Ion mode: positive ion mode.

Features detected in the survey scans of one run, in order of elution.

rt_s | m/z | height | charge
927 | 452.391 | 2.0e1 | -
927 | 118.967 | 1.5e1 | -
927 | 105.955 | 1.2e1 | -
927 | 101.337 | 6.3e0 | -
929 | 141.988 | 1.5e1 | -
929 | 116.968 | 1.3e1 | -
929 | 512.407 | 9.1e0 | -
929 | 102.005 | 8.2e0 | -
929 | 523.842 | 6.1e0 | -
931 | 284.911 | 2.7e1 | -
931 | 417.726 | 8.1e0 | -
931 | 244.198 | 7.1e0 | -
932 | 228.196 | 2.4e1 | -
932 | 106.907 | 2.0e1 | -
932 | 146.981 | 1.7e1 | -
932 | 659.510 | 1.4e1 | -
932 | 791.227 | 1.3e1 | -
932 | 453.769 | 1.2e1 | -
932 | 174.981 | 9.1e0 | -
932 | 333.303 | 7.1e0 | -
932 | 240.888 | 7.1e0 | -
932 | 120.059 | 6.1e0 | -
932 | 465.383 | 6.1e0 | -
933 | 282.280 | 2.6e1 | -
933 | 343.801 | 1.4e1 | -
933 | 746.547 | 1.1e1 | -
933 | 112.517 | 9.1e0 | -
934 | 102.130 | 1.7e1 | -
934 | 571.467 | 1.6e1 | -
934 | 396.330 | 1.5e1 | -
934 | 153.126 | 1.4e1 | -
934 | 761.201 | 5.1e0 | -
935 | 482.402 | 2.7e1 | -
935 | 142.992 | 2.2e1 | -
935 | 246.877 | 1.3e1 | -
935 | 322.291 | 7.1e0 | -
936 | 440.356 | 2.4e1 | -
936 | 172.985 | 1.8e1 | -
936 | 113.012 | 1.0e1 | -
936 | 422.381 | 8.1e0 | -
937 | 482.822 | 1.3e1 | -
937 | 572.452 | 1.2e1 | -
937 | 103.085 | 9.1e0 | -
938 | 716.203 | 1.5e1 | -
938 | 136.019 | 1.3e1 | -
938 | 137.967 | 1.2e1 | -
939 | 103.959 | 2.6e1 | -
939 | 928.247 | 1.7e1 | -
939 | 746.569 | 1.3e1 | -
939 | 183.962 | 1.1e1 | -
939 | 142.097 | 1.1e1 | -
940 | 170.096 | 2.2e1 | -
940 | 615.487 | 1.6e1 | -
940 | 366.321 | 1.4e1 | -
941 | 377.321 | 1.1e1 | -
942 | 391.286 | 2.8e1 | -
942 | 174.982 | 1.1e1 | -
943 | 438.373 | 2.0e1 | -
943 | 236.161 | 1.7e1 | -
945 | 172.981 | 1.6e1 | -
945 | 791.239 | 9.3e0 | -
945 | 746.578 | 9.1e0 | -
946 | 100.961 | 1.6e1 | -
946 | 659.509 | 1.4e1 | -
947 | 401.287 | 9.1e0 | -
947 | 187.124 | 8.1e0 | -
949 | 111.519 | 2.1e1 | -
949 | 283.272 | 1.3e1 | -
949 | 142.100 | 1.1e1 | -
949 | 453.780 | 9.1e0 | -
950 | 141.960 | 2.7e1 | -
950 | 172.988 | 1.8e1 | -
950 | 453.789 | 1.4e1 | -
950 | 297.083 | 1.2e1 | -
951 | 112.516 | 2.4e1 | -
951 | 256.264 | 2.1e1 | -
951 | 113.013 | 1.5e1 | -
951 | 412.922 | 1.1e1 | -
951 | 188.969 | 8.1e0 | -
952 | 171.149 | 2.4e1 | -
952 | 186.978 | 1.9e1 | -
952 | 396.328 | 1.5e1 | -
952 | 528.420 | 1.5e1 | -
952 | 571.461 | 1.4e1 | -
953 | 702.553 | 1.5e1 | -
953 | 512.421 | 8.1e0 | -
953 | 174.983 | 6.1e0 | -
953 | 279.227 | 4.1e0 | -
954 | 136.024 | 1.2e1 | -
954 | 146.984 | 1.1e1 | -
954 | 791.214 | 1.0e1 | -
955 | 440.361 | 2.3e1 | -
955 | 468.391 | 9.1e0 | -
955 | 291.245 | 9.1e0 | -
956 | 438.370 | 1.4e1 | -
956 | 103.087 | 1.4e1 | -
956 | 128.030 | 9.1e0 | -
956 | 114.962 | 9.1e0 | -
956 | 124.084 | 7.1e0 | -
957 | 100.072 | 1.1e1 | -
